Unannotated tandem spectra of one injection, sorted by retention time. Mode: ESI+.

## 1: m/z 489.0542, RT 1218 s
147.0656;0.06
149.0450;0.14
400.9843;1.00
418.9943;0.27

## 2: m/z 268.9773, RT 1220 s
127.1719;0.01
200.0323;0.01
204.8199;0.01
252.9634;0.02
258.1253;0.01
268.9792;1.00

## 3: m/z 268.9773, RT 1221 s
96.9708;0.08
99.1177;0.05
101.1060;0.09
123.0932;0.20
125.1675;0.05
137.0546;0.48
145.1527;0.29
151.1338;0.07
155.0039;0.15
163.1594;0.11
177.0949;0.07
187.0611;0.14
199.1971;0.33
202.8463;0.05
209.1516;0.04
212.9025;0.10
233.2186;0.53
237.2070;0.11
239.0677;0.07
251.1734;1.00
252.2281;0.06

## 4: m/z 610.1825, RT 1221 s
147.0655;0.05
149.0448;0.14
221.0842;0.32
239.0949;0.09
266.9987;0.12
281.0510;0.20
285.0096;0.20
299.0614;0.14
355.0697;1.00
400.9842;0.16
415.0365;0.11
418.9945;0.04

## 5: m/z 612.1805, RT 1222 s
147.0657;0.06
149.0447;0.21
221.0842;0.31
222.0847;0.10
223.0806;0.15
239.0947;0.10
266.9983;0.11
268.9966;0.08
281.0508;0.19
282.0511;0.07
283.0478;0.14
285.0092;0.18
286.0095;0.06
287.0062;0.13
299.0605;0.11
301.0580;0.09
355.0695;0.64
356.0702;0.35
357.0671;1.00
402.9815;0.20
415.0375;0.05
417.0338;0.14

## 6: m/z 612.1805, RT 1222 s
355.0663;0.60
356.0902;0.42
357.0643;1.00
373.1310;0.05
579.1316;0.09
595.0881;0.04

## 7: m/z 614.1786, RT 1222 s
149.0447;0.19
151.0414;0.08
221.0838;0.22
222.0847;0.14
223.0804;0.30
241.0918;0.10
268.9959;0.12
283.0479;0.21
284.0467;0.07
285.0089;0.09
287.0062;0.19
301.0591;0.13
355.0702;0.19
356.0697;0.25
357.0670;1.00
358.0675;0.43
359.0646;0.62
402.9817;0.14
403.9825;0.09
404.9806;0.15
417.0310;0.08
419.0313;0.09

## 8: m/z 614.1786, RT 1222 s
283.0230;0.05
355.0555;0.17
356.0452;0.27
357.0442;1.00
358.0565;0.49
359.0493;0.68
373.0468;0.06
580.9772;0.11
596.9955;0.05

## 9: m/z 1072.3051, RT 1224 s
266.9801;0.13
281.1601;0.07
282.0571;0.18
340.9764;0.14
342.0773;0.15
355.0905;1.00
356.1422;0.50
359.0315;0.07
371.1779;0.11
372.1490;0.16
428.9951;0.49
430.2064;0.19
445.1575;0.14
446.0768;0.14
503.0879;0.31
504.1041;0.39
520.2438;0.07
578.1315;0.11
800.2272;0.08
1036.4467;0.13
1037.5985;0.43
1038.2118;0.86

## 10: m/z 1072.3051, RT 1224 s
249.1252;0.06
267.0515;0.12
281.0430;0.32
281.9289;0.04
285.1358;0.05
341.1862;0.26
355.1502;1.00
359.1295;0.08
371.1437;0.25
429.0366;0.45
445.0564;0.22
503.0844;0.76
519.1688;0.09
577.0563;0.22
799.1898;0.04
814.9483;0.06
1035.6167;0.16
1036.5569;0.40
1037.3198;0.59

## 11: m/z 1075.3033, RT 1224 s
342.0123;0.12
343.0463;0.22
355.0320;0.74
356.0265;0.29
357.1553;0.21
358.8004;0.12
371.9907;0.28
373.1718;0.28
429.1404;0.23
430.0855;0.41
431.3010;0.26
432.0605;0.18
446.0867;0.12
447.3832;0.12
448.1248;0.11
503.1653;0.27
504.0517;0.26
505.9942;0.12
514.3383;0.11
651.0314;0.11
1039.4828;0.62
1040.1895;1.00

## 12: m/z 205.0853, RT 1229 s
104.1053;0.09
135.0577;0.05
149.0076;1.00
159.0331;0.08
164.0183;0.10
177.2115;0.04
187.0504;0.21

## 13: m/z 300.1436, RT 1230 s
93.0833;0.14
139.1517;0.17
143.0355;0.06
144.1511;0.07
187.1444;0.15
194.0640;0.08
200.0546;0.16
207.2486;0.10
208.0157;0.43
215.9617;0.47
238.2078;0.08
239.8970;0.37
241.0902;0.34
245.1752;0.29
254.3138;0.35
257.9224;0.29
259.2531;0.20
268.2397;0.11
272.0981;0.30
276.9661;0.09
282.1907;0.95
283.2244;1.00

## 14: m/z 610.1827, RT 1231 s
147.0656;0.05
149.0448;0.14
221.0843;0.30
239.0950;0.09
266.9989;0.11
281.0511;0.22
285.0096;0.19
299.0614;0.13
355.0698;1.00
400.9842;0.16
415.0366;0.10

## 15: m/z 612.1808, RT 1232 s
147.0654;0.07
149.0446;0.18
221.0842;0.32
222.0845;0.10
223.0804;0.14
239.0948;0.10
266.9985;0.10
268.9955;0.09
281.0508;0.15
282.0513;0.07
283.0482;0.13
285.0092;0.14
286.0096;0.07
287.0065;0.12
299.0611;0.09
301.0586;0.07
355.0697;0.59
356.0702;0.34
357.0673;1.00
400.9839;0.06
402.9820;0.17
417.0333;0.12

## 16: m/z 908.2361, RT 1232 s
149.0446;0.11
207.0325;0.07
223.0636;0.23
225.0426;0.17
266.9987;0.20
281.0508;0.46
285.0094;0.32
299.0612;0.28
341.0172;0.43
355.0695;1.00
359.0281;0.27
371.1005;0.04
415.0364;0.05
429.0881;0.12

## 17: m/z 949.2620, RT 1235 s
297.1396;0.05
397.2236;0.09
491.4501;0.05
685.4357;0.09
691.5679;0.11
777.4956;0.06
813.1026;0.06
819.1309;0.05
861.8265;0.06
862.6597;0.05
863.8561;0.19
886.5980;0.11
887.8669;0.10
888.9033;0.07
889.6215;0.12
890.7647;0.07
896.5181;0.05
913.6161;0.10
914.6536;0.06
930.7081;0.23
931.5955;1.00
932.7256;0.25

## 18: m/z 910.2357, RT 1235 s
149.0444;0.11
223.0633;0.32
225.0426;0.21
266.9984;0.18
281.0508;0.43
282.0515;0.13
283.0480;0.13
285.0094;0.28
286.0079;0.11
287.0073;0.10
299.0613;0.32
300.0623;0.10
341.0166;0.35
342.0184;0.17
343.0150;0.16
355.0694;1.00
356.0703;0.39
357.0673;0.58
359.0278;0.28
360.0289;0.08
361.0239;0.16
429.0867;0.10

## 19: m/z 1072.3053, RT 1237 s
267.0210;0.17
281.0907;0.12
299.1606;0.11
341.0033;0.17
355.0869;1.00
429.1399;0.46
445.1336;0.15
502.4971;0.09
503.2094;0.46
519.1628;0.09
577.2241;0.15
855.9276;0.10
902.0314;0.09
942.9626;0.09
987.0015;0.34
1009.6650;0.21
1012.3055;0.15
1021.3420;0.09
1036.4984;0.32
1037.1483;0.90
1053.9490;0.31
1054.9312;0.12

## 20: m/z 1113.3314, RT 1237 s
412.1062;0.20
533.7250;0.19
558.0790;0.16
746.7579;0.17
779.4906;0.15
783.1619;0.17
911.6114;0.23
954.9028;0.16
965.9325;0.19
969.3961;0.31
991.3118;0.24
1054.0984;0.27
1054.8740;0.17
1056.5350;0.30
1074.8175;0.15
1076.6659;0.20
1078.2241;0.21
1079.1610;1.00
1084.6957;0.37
1095.9330;0.56
1096.8772;0.28
1097.7144;0.15

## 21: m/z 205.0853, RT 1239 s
104.0478;0.16
105.0906;0.10
148.9336;1.00
164.0103;0.07
177.0525;0.08
187.1713;0.10

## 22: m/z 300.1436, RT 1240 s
97.1320;0.06
156.9289;0.07
165.0229;0.09
168.1021;0.06
204.1186;0.19
215.2163;0.04
219.1097;0.06
237.2243;0.06
239.9635;0.24
245.0724;0.05
256.2324;0.11
265.2015;0.14
267.1696;0.14
272.1810;0.04
282.1702;0.94
283.2026;1.00

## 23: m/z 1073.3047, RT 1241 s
281.0440;0.23
355.1013;0.52
355.9650;0.22
357.0396;0.40
371.0899;0.28
429.1028;0.47
430.0673;0.59
431.1125;0.27
502.9770;0.41
504.2380;0.37
505.1391;0.37
520.1363;0.21
741.3408;0.25
769.4449;0.20
989.2121;0.66
1013.8194;0.23
1036.8052;0.23
1038.4923;0.70
1039.2194;1.00
1055.9855;0.30
1056.7407;0.60
1057.4324;0.28

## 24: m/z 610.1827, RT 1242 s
147.0655;0.05
149.0447;0.15
221.0842;0.33
239.0949;0.09
266.9987;0.12
281.0509;0.20
285.0094;0.19
299.0613;0.13
355.0695;1.00
400.9839;0.16
415.0365;0.11
418.9945;0.05

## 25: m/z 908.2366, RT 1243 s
149.0447;0.10
207.0320;0.06
223.0636;0.20
225.0426;0.15
266.9987;0.20
281.0509;0.42
285.0094;0.33
299.0613;0.27
341.0172;0.42
355.0695;1.00
359.0281;0.27
371.1012;0.04
429.0878;0.12

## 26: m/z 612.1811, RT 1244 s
147.0657;0.09
149.0447;0.27
221.0841;0.43
222.0849;0.10
223.0804;0.15
239.0947;0.11
266.9989;0.14
268.9961;0.10
281.0507;0.21
282.0513;0.10
283.0479;0.18
285.0093;0.26
286.0096;0.10
287.0065;0.19
299.0607;0.12
301.0581;0.10
355.0694;0.58
356.0696;0.39
357.0670;1.00
400.9830;0.08
402.9821;0.21
417.0332;0.11

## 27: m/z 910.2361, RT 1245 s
149.0445;0.14
223.0633;0.29
225.0441;0.18
266.9994;0.24
281.0510;0.48
282.0511;0.20
283.0485;0.14
285.0094;0.44
286.0103;0.16
287.0071;0.10
299.0611;0.34
301.0584;0.10
341.0172;0.43
342.0172;0.19
343.0153;0.21
355.0698;1.00
356.0697;0.51
357.0674;0.54
359.0280;0.24
360.0287;0.10
361.0254;0.18
429.0887;0.11

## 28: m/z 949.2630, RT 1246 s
327.0817;0.09
397.3084;0.10
414.8976;0.11
503.4422;0.10
637.5983;0.11
803.8159;0.11
812.6636;0.24
813.8931;0.09
833.8832;0.09
863.3301;0.11
864.3451;0.31
865.1706;0.09
875.8271;0.12
886.4393;0.14
887.6010;0.20
888.5320;0.09
889.4639;0.21
890.5048;0.10
891.5757;0.28
930.9453;0.45
931.7350;1.00
932.7094;0.83

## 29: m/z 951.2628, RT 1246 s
268.2450;0.20
474.1413;0.28
593.2563;0.18
603.5491;0.19
613.2632;0.21
616.4907;0.25
619.1328;0.31
688.5322;0.26
705.5989;0.23
742.5195;0.21
849.5443;0.19
858.6719;0.36
865.4810;0.32
866.3295;1.00
869.7262;0.22
888.7621;0.27
891.0648;0.23
906.8486;0.20
915.5663;0.34
920.5176;0.37
932.4941;0.34
933.5807;0.87

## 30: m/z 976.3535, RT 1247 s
408.3244;0.16
502.9551;0.29
576.9523;0.19
641.4344;0.20
664.0256;0.24
729.0171;0.16
803.8350;0.21
815.2301;0.15
862.6454;0.18
874.1450;0.30
891.2305;0.97
900.6133;0.21
913.3588;0.32
914.2554;0.22
915.6321;0.21
916.4475;0.27
940.9719;0.18
941.7155;0.18
957.8499;0.63
958.6950;1.00
959.6743;0.44
967.2934;0.24

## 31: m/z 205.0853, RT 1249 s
103.9545;0.12
105.0489;0.05
148.9571;1.00
162.9868;0.06
187.1325;0.17

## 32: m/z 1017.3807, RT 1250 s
371.1680;0.28
479.3323;0.19
549.2963;0.17
682.3130;0.40
699.5474;0.26
755.8029;0.16
772.9216;0.16
829.8936;0.22
869.7927;0.32
899.7556;0.19
927.2147;0.17
932.1730;0.31
932.8402;0.22
943.3495;0.20
954.7861;0.35
957.6697;0.32
971.5535;0.26
981.5526;0.17
987.3176;0.18
998.9102;1.00
999.8406;0.32
1000.7190;0.38

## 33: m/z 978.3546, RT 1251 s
309.2568;0.19
528.2827;0.16
612.5049;0.16
646.3864;0.18
734.1154;0.17
788.9238;0.24
792.6774;0.15
816.5975;0.16
819.5108;0.14
842.4393;0.22
890.7149;0.29
893.2119;1.00
893.9823;0.37
918.1296;0.14
918.8639;0.35
920.5850;0.21
942.1279;0.19
944.4543;0.22
949.5624;0.21
959.8397;0.64
960.7621;0.84
961.3898;0.29

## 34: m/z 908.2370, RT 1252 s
149.0448;0.10
207.0324;0.07
223.0636;0.22
225.0427;0.14
266.9985;0.20
281.0508;0.41
285.0094;0.31
299.0611;0.26
341.0173;0.40
355.0695;1.00
359.0285;0.24
429.0877;0.11

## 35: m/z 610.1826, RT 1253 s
147.0655;0.06
149.0447;0.18
221.0842;0.37
239.0949;0.10
266.9987;0.16
281.0510;0.26
285.0095;0.27
299.0613;0.16
344.9762;0.05
355.0696;1.00
400.9841;0.19
415.0367;0.11
418.9949;0.05

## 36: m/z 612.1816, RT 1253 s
149.0447;0.21
221.0842;0.36
222.0850;0.10
223.0806;0.18
239.0950;0.10
266.9988;0.11
268.9958;0.09
281.0512;0.20
282.0518;0.08
283.0483;0.14
285.0094;0.18
286.0090;0.07
287.0072;0.12
299.0615;0.12
301.0591;0.08
355.0698;0.67
356.0703;0.42
357.0672;1.00
400.9821;0.07
402.9819;0.20
417.0345;0.15
420.9928;0.08

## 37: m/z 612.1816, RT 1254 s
221.1427;0.05
281.0159;0.04
283.0337;0.05
355.0332;0.59
356.0586;0.41
357.0372;1.00
373.1125;0.06
579.0391;0.07
595.2427;0.05

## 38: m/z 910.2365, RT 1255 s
149.0444;0.18
223.0630;0.27
225.0423;0.19
266.9980;0.27
281.0505;0.46
282.0537;0.12
283.0480;0.14
285.0096;0.40
286.0099;0.11
287.0066;0.13
299.0618;0.26
300.0631;0.11
341.0165;0.39
342.0200;0.19
343.0143;0.25
355.0695;1.00
356.0703;0.50
357.0667;0.57
359.0288;0.25
360.0280;0.12
361.0252;0.15
431.0884;0.11

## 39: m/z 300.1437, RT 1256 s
96.1251;0.07
107.0429;0.06
109.0508;0.21
113.9434;0.08
123.1317;0.17
132.9837;0.20
157.0117;0.08
209.0535;0.07
212.2653;0.18
215.9092;0.08
227.0478;0.11
239.2747;0.29
240.1938;0.67
241.0680;0.06
245.0806;0.11
254.1948;0.11
255.0707;0.08
257.8903;0.06
259.1961;0.06
264.2781;0.16
282.2098;0.95
283.1592;1.00

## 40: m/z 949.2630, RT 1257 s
353.1851;0.06
385.3874;0.06
627.2625;0.05
671.6654;0.06
745.7838;0.06
756.7278;0.04
759.5012;0.06
863.2864;0.07
864.3643;0.24
885.0787;0.05
886.0668;0.06
887.8014;0.13
888.5623;0.08
889.5601;0.08
913.5684;0.11
914.3306;0.07
915.0839;0.04
930.6982;0.13
931.6583;1.00
932.7455;0.50
937.2134;0.09
941.4660;0.07

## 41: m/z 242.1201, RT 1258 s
98.0866;0.05
99.9999;0.05
144.0305;0.08
156.0901;0.06
160.0994;0.05
164.9944;0.06
167.1146;0.05
171.0981;0.11
177.9728;0.10
182.0292;0.31
183.0905;0.14
186.1141;0.14
192.2314;0.05
196.0516;0.14
200.0187;0.15
206.0733;0.09
206.9708;0.09
210.1790;0.05
212.8153;0.07
223.1723;0.17
224.1479;1.00
225.1476;0.33

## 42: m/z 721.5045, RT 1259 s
443.1169;0.15
507.5543;0.17
513.5544;0.12
531.3045;0.12
575.3648;0.12
585.0784;0.12
591.5257;0.27
625.9036;0.14
636.2241;0.12
637.1042;0.15
646.9363;0.12
659.7173;0.32
661.4623;1.00
663.2089;0.23
665.4045;0.13
677.7554;0.20
685.6784;0.38
689.3688;0.12
694.7490;0.11
702.6577;0.32
703.6563;0.82
704.6443;0.60

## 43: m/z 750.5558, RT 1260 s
410.1464;0.04
451.4586;0.04
581.0386;0.07
596.2939;0.05
607.4155;0.21
614.4397;0.06
618.6519;0.06
629.2872;0.06
663.3600;1.00
664.9401;0.14
665.7623;0.08
687.5110;0.12
688.6952;0.05
689.9266;0.07
690.7207;0.09
692.5120;0.04
702.8593;0.09
714.8798;0.08
715.6376;0.06
731.6955;0.16
732.6776;0.25
733.6929;0.09

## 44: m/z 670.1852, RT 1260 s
147.0655;0.09
149.0447;0.27
207.0320;0.10
221.0842;0.41
225.0427;0.23
239.0949;0.11
266.9987;0.11
281.0509;0.19
285.0095;0.16
299.0614;0.12
341.0173;1.00
355.0695;0.63
359.0282;0.66
400.9841;0.16
418.9943;0.05
429.0881;0.35
475.0029;0.07

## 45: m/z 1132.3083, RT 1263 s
280.9670;0.20
281.9708;0.10
299.0351;0.08
324.9780;0.08
326.0215;0.06
341.0760;0.26
342.0722;0.11
355.0175;1.00
356.0341;0.31
371.1120;0.12
401.1919;0.08
415.0051;0.07
429.0414;0.81
430.0533;0.61
444.9733;0.06
446.0602;0.14
503.0513;0.26
504.1259;0.11
653.2906;0.07
727.3954;0.09
1096.1614;0.23
1097.8394;0.25

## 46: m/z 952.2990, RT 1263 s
280.9724;0.10
340.9158;0.16
354.9729;0.53
371.1022;0.08
428.9684;1.00
445.0193;0.14
502.9922;0.15
519.0900;0.08
650.9756;0.06
887.7820;0.07
889.0202;0.63

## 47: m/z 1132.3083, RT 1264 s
251.0159;0.06
266.9650;0.13
280.8955;0.23
324.8640;0.11
327.0107;0.04
340.9130;0.24
354.9518;0.88
370.9763;0.13
400.9053;0.06
414.9672;0.09
428.9365;1.00
444.9922;0.11
489.0848;0.05
502.9669;0.33
577.0012;0.07
636.9674;0.10
651.0989;0.05
1047.2562;0.04
1093.9811;0.05
1095.1024;0.16
1096.2430;0.05
1097.0673;0.10

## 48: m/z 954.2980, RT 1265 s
281.0629;0.08
341.0350;0.12
342.0964;0.08
342.9474;0.08
354.9413;0.47
356.0317;0.22
357.0189;0.26
371.1305;0.12
429.1042;0.69
429.9574;0.43
431.0634;0.67
446.0894;0.06
447.1302;0.11
503.1056;0.06
504.1699;0.07
505.1921;0.10
520.0863;0.06
579.1017;0.06
874.9162;0.07
889.1500;0.05
890.2378;0.22
891.1255;1.00

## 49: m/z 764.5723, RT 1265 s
102.1274;1.00

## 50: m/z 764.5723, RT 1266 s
203.1472;0.09
467.2043;0.11
629.2469;0.07
631.7524;0.11
648.5809;0.08
663.5426;0.15
679.0760;0.24
679.9550;0.09
690.2296;0.11
700.6268;0.18
704.4833;0.32
706.5367;0.31
711.3969;0.07
718.5079;0.08
727.6539;0.16
728.7598;0.15
729.6967;0.20
734.7214;0.10
745.5197;0.20
746.4759;1.00
747.5196;0.67
748.5476;0.21

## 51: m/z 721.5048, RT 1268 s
155.0810;0.08
177.1757;0.15
269.2972;0.10
505.3534;0.08
576.0368;0.09
578.1761;0.12
603.3444;0.09
636.3244;0.11
636.9503;0.12
638.1591;0.08
639.4722;0.14
645.3618;0.14
647.3661;0.22
657.3881;0.12
661.3983;1.00
663.4832;0.10
673.7273;0.15
685.5885;0.21
686.6342;0.12
694.6624;0.13
703.5447;0.77
704.6386;0.41

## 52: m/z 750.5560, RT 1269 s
459.4813;0.06
492.3952;0.07
520.3640;0.10
554.2022;0.06
564.4755;0.07
588.4728;0.10
607.3126;0.13
616.6120;0.07
618.4830;0.07
652.6459;0.06
663.4302;1.00
664.3467;0.09
665.8377;0.17
666.5276;0.07
687.6182;0.06
689.3989;0.06
690.3544;0.12
692.4087;0.07
715.4951;0.06
725.1423;0.09
732.4261;0.21
733.5475;0.10

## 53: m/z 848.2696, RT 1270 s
149.0448;0.11
223.0631;0.13
225.0433;0.09
266.9985;0.14
281.0508;0.29
285.0089;0.26
299.0615;0.17
341.0168;0.36
355.0696;1.00
359.0279;0.26
371.1013;0.05
429.0873;0.13

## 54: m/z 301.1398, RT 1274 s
110.0844;0.07
135.0522;0.04
163.0378;0.06
171.0598;0.10
185.1288;0.12
212.9530;0.08
217.0547;0.06
223.1792;0.06
240.2151;1.00
245.0744;0.26
258.8964;0.07
283.3141;0.39
284.1759;0.10

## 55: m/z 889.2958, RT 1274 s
99.8589;0.22
217.8844;0.19
222.2545;0.19
258.0326;0.23
439.9011;0.21
599.5638;0.23
691.2880;0.25
710.6920;0.20
804.6247;0.21
870.6215;1.00
871.6030;0.29

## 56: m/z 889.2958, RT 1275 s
657.7560;0.10
699.3499;0.14
719.2480;0.13
753.0127;0.09
759.5469;0.13
775.8869;0.10
786.4294;0.08
797.4357;0.08
804.0477;0.33
804.7958;0.11
814.6668;0.10
826.9135;0.16
828.0131;0.08
828.8062;0.29
829.6429;0.34
830.6663;0.08
831.7853;0.10
853.1198;0.10
854.9433;0.09
870.6851;1.00
871.6378;0.73
880.6844;0.15

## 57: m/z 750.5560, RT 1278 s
435.5158;0.08
505.5095;0.09
520.0432;0.11
558.5779;0.09
607.3075;0.09
622.5444;0.09
636.4903;0.08
663.4171;0.64
665.0465;0.23
665.9493;0.10
676.6238;0.12
690.1697;0.11
690.7750;0.12
692.3251;0.21
694.2694;0.09
703.9537;0.08
715.0251;0.08
715.6317;0.14
731.7126;0.12
732.6790;0.40
733.5270;0.31
750.5542;1.00

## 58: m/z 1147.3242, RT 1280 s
281.9720;0.12
340.8452;0.08
342.9590;0.06
355.1125;0.37
357.0575;0.16
372.1312;0.06
373.0983;0.08
429.1981;0.27
430.0952;0.25
431.0743;0.21
446.8151;0.12
501.9501;0.06
505.2819;0.07
652.9668;0.11
746.0416;0.06
815.6109;0.06
871.5512;0.06
1058.8208;0.10
1096.9550;0.08
1111.9771;0.25
1113.2102;1.00
1129.7053;0.06

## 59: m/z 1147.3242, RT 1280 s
251.0976;0.05
324.9544;0.09
340.9966;0.11
341.9099;0.05
355.0053;0.26
355.9941;0.19
371.1583;0.15
372.1531;0.06
429.1262;0.28
430.2477;0.21
445.2555;0.06
503.1802;0.08
504.1437;0.13
652.0547;0.07
1062.4720;0.05
1086.7218;0.10
1096.2449;0.18
1110.5062;0.15
1111.4482;0.47
1112.2949;1.00
1115.5905;0.04
1128.8834;0.10

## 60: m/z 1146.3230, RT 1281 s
266.9980;0.04
340.9153;0.10
355.0088;0.39
371.0698;0.12
429.0177;0.34
445.0900;0.11
503.1274;0.06
577.0110;0.08
1094.8441;0.04
1110.8828;1.00

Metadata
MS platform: LTQ Velos ETD
Method: LC-MS/MS lipidomics positive mode
Run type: blank
Study: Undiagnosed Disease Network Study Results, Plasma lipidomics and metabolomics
